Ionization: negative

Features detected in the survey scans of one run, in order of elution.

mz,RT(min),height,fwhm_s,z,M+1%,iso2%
339.199,9.95,1.4e1,4,-,-,-
197.807,9.96,6.5e1,12,-,-,-
134.870,9.96,8.1e0,7,-,-,-
199.804,9.97,3.7e1,11,-,-,-
168.837,9.98,3.7e1,27,-,-,-
143.866,9.98,1.1e1,4,-,-,-
179.846,9.99,1.1e1,5,-,-,-
127.872,10.00,3.1e1,27,-,-,-
118.992,10.00,1.0e1,6,-,-,-
174.834,10.00,2.4e1,4,-,-,-
138.873,10.02,9.5e0,4,-,-,-
316.727,10.02,8.1e0,5,-,-,-
134.898,10.03,2.2e1,10,-,-,-
103.917,10.04,1.2e1,8,-,-,-
114.933,10.04,1.1e1,3,-,-,-
314.732,10.04,9.1e0,4,-,-,-
199.803,10.05,3.2e1,3,-,-,-
163.863,10.05,1.0e1,4,-,-,-
103.922,10.06,1.1e1,4,-,-,-
177.849,10.06,1.1e1,3,-,-,-
170.833,10.08,5.5e1,5,-,-,-
100.928,10.08,1.3e1,8,-,-,-
145.926,10.08,9.1e0,9,-,-,-
137.009,10.09,3.5e1,29,-,-,-
195.812,10.10,6.1e1,55,-,-,-
174.830,10.11,2.0e1,4,-,-,-
207.836,10.11,8.1e0,5,-,-,-
176.829,10.12,1.5e1,4,-,-,-
163.862,10.12,1.4e1,4,-,-,-
249.155,10.13,1.6e1,10,-,-,-
114.934,10.15,8.1e0,3,-,-,-
143.863,10.16,1.2e1,4,-,-,-
164.836,10.19,2.2e1,15,-,-,-
197.811,10.20,6.8e1,11,-,-,-
134.894,10.20,2.2e1,4,-,-,-
159.872,10.20,1.4e1,3,-,-,-
153.876,10.20,9.1e0,6,-,-,-
125.875,10.21,3.5e1,2,-,-,-
117.926,10.21,1.3e1,3,-,-,-
135.903,10.22,8.0e0,4,-,-,-
157.858,10.22,1.0e1,4,-,-,-
176.829,10.23,8.7e0,8,-,-,-
153.871,10.23,8.1e0,4,-,-,-
177.844,10.24,1.4e1,5,-,-,-
161.862,10.24,1.3e1,3,-,-,-
100.932,10.25,1.7e1,21,-,-,-
127.869,10.26,2.7e1,4,-,-,-
179.845,10.26,1.1e1,5,-,-,-
162.840,10.27,5.1e1,47,-,-,-
405.261,10.27,1.0e1,5,-,-,-
122.897,10.29,8.1e0,4,-,-,-
197.807,10.30,6.7e1,12,-,-,-
174.828,10.30,2.1e1,19,-,-,-
136.879,10.30,9.2e0,3,-,-,-
125.873,10.31,4.4e1,13,-,-,-
168.840,10.32,2.9e1,9,-,-,-
163.853,10.33,1.4e1,5,-,-,-
102.946,10.33,1.8e1,13,-,-,-
102.951,10.35,1.8e1,9,-,-,-
162.984,10.35,1.2e1,3,-,-,-
176.833,10.35,1.1e1,5,-,-,-
138.867,10.35,8.1e0,4,-,-,-
117.929,10.36,1.8e1,6,-,-,-
173.871,10.37,1.1e1,4,-,-,-
188.846,10.37,1.0e1,3,-,-,-
118.926,10.37,8.1e0,4,-,-,-
418.970,10.38,1.3e1,6,-,-,-
143.863,10.38,1.0e1,5,-,-,-
141.867,10.39,2.0e1,4,-,-,-
134.990,10.39,8.3e0,7,-,-,-
170.835,10.40,5.6e1,30,-,-,-
206.975,10.40,1.1e1,3,-,-,-
314.732,10.40,8.1e0,10,-,-,-
199.807,10.41,3.9e1,13,-,-,-
117.926,10.41,1.9e1,11,-,-,-
178.977,10.41,9.1e0,8,-,-,-
103.920,10.42,8.1e0,6,-,-,-
126.874,10.42,8.1e0,5,-,-,-
199.805,10.43,4.0e1,9,-,-,-
249.155,10.45,1.6e1,5,-,-,-
143.860,10.46,8.1e0,4,-,-,-
162.980,10.47,8.4e0,6,-,-,-
137.008,10.48,4.0e1,95,-,-,-
183.012,10.48,1.3e1,3,-,-,-
201.804,10.49,1.1e1,11,-,-,-
162.840,10.50,6.1e1,15,-,-,-
174.825,10.50,2.6e1,4,-,-,-
201.797,10.51,1.1e1,5,-,-,-
316.730,10.51,8.4e0,5,-,-,-
134.889,10.52,2.6e1,4,-,-,-
164.835,10.52,2.6e1,4,-,-,-
129.867,10.52,8.1e0,3,-,-,-
127.869,10.53,2.5e1,7,-,-,-
153.869,10.54,9.8e0,4,-,-,-
485.281,10.55,9.1e0,5,-,-,-
125.873,10.55,4.2e1,30,-,-,-
197.809,10.57,7.9e1,18,-,-,-
101.939,10.57,1.2e1,4,-,-,-
176.827,10.57,1.1e1,4,-,-,-
160.839,10.58,5.5e1,6,-,-,-
